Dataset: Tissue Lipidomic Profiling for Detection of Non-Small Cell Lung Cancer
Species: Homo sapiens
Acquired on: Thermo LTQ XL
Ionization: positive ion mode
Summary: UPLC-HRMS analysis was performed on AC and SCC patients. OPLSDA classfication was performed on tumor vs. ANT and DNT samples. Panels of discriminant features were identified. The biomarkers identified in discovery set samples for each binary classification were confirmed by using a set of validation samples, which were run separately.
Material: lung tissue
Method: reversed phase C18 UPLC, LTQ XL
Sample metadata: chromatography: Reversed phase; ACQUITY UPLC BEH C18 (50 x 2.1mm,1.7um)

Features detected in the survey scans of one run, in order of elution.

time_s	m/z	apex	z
573	734.4843	7.9e4	1
573	786.6925	6.6e4	1
573	736.5440	3.7e4	-
573	760.8503	3.5e4	-
573	824.6124	3.0e4	-
573	762.5160	2.9e4	-
574	738.5427	2.0e5	1
574	197.1600	1.2e5	-
574	786.5056	6.5e4	-
574	810.5000	6.3e4	-
574	734.6838	5.8e4	-
574	786.7023	5.1e4	1
574	618.5737	3.6e4	-
574	735.6721	3.2e4	-
574	810.7605	2.9e4	-
574	1491.1893	2.6e4	-
575	757.6229	2.1e5	1
575	735.6184	8.1e4	-
575	796.3310	4.9e4	-
575	734.4424	4.4e4	-
575	734.7145	4.1e4	-
575	833.5847	3.1e4	-
575	788.5484	3.1e4	-
575	680.4803	2.1e4	-
576	783.6366	2.0e5	1
576	199.0868	7.3e4	-
576	787.6543	6.0e4	-
576	733.5951	3.3e4	-
576	761.4166	2.9e4	-
576	873.6552	2.9e4	-
576	197.0803	2.7e4	-
576	760.9648	2.4e4	-
577	760.5106	1.3e5	-
577	782.5675	1.2e5	1
577	734.4379	5.1e4	3
577	786.5164	5.0e4	-
577	771.5742	4.3e4	2
577	787.6625	4.2e4	-
577	618.5873	3.4e4	-
577	1472.1066	3.3e4	1
577	702.5445	3.0e4	-
577	734.8213	3.0e4	-
577	786.7737	2.5e4	-
577	524.5030	2.1e4	-
578	760.6973	1.0e5	-
578	760.4667	1.0e5	1
578	734.6741	7.6e4	-
578	786.7179	5.2e4	-
578	760.8940	4.5e4	-
578	786.7315	4.3e4	-
578	787.5567	4.2e4	-
578	735.4663	4.2e4	-
578	734.8606	3.5e4	-
578	734.3456	3.1e4	-
578	761.3805	2.8e4	-
578	734.6893	5.5e4	-
578	934.6258	4.7e4	-
578	811.5238	4.3e4	-
578	808.6195	3.5e4	-
578	839.5610	2.3e4	-
578	1462.1097	2.3e4	-
579	746.5699	5.7e4	1
579	832.5803	4.9e4	-
579	966.5178	3.8e4	-
580	818.6029	1.5e5	1
580	756.5516	7.1e4	-
580	760.7343	4.9e4	1
580	429.5660	4.7e4	-
580	734.4159	3.7e4	3
580	618.5716	3.5e4	-
580	241.6321	3.0e4	-
580	564.5351	2.5e4	-
580	537.5353	2.3e4	-
580	736.8882	2.1e4	-
580	780.5889	1.9e4	-
581	810.5316	7.7e4	1
581	735.6392	7.2e4	-
581	734.7051	5.4e4	-
581	734.4478	4.1e4	-
581	197.2409	2.8e4	-
581	734.7682	2.6e4	-
581	734.8301	2.4e4	-
582	810.5749	1.6e5	-
582	862.6298	1.5e5	1
582	906.6052	7.1e4	1
582	762.5678	5.8e4	-
582	736.5497	4.0e4	-
582	760.2760	2.1e4	-
583	197.1609	1.1e5	-
583	760.4859	7.4e4	-
583	756.5909	3.1e4	-
583	872.6509	3.0e4	-
584	810.6452	1.8e5	-
584	734.6662	5.3e4	-
584	734.7811	2.8e4	-
584	811.5702	7.8e4	-
584	812.5781	7.7e4	-
584	199.0868	7.1e4	-
584	735.5102	6.6e4	-
584	734.4870	5.4e4	-
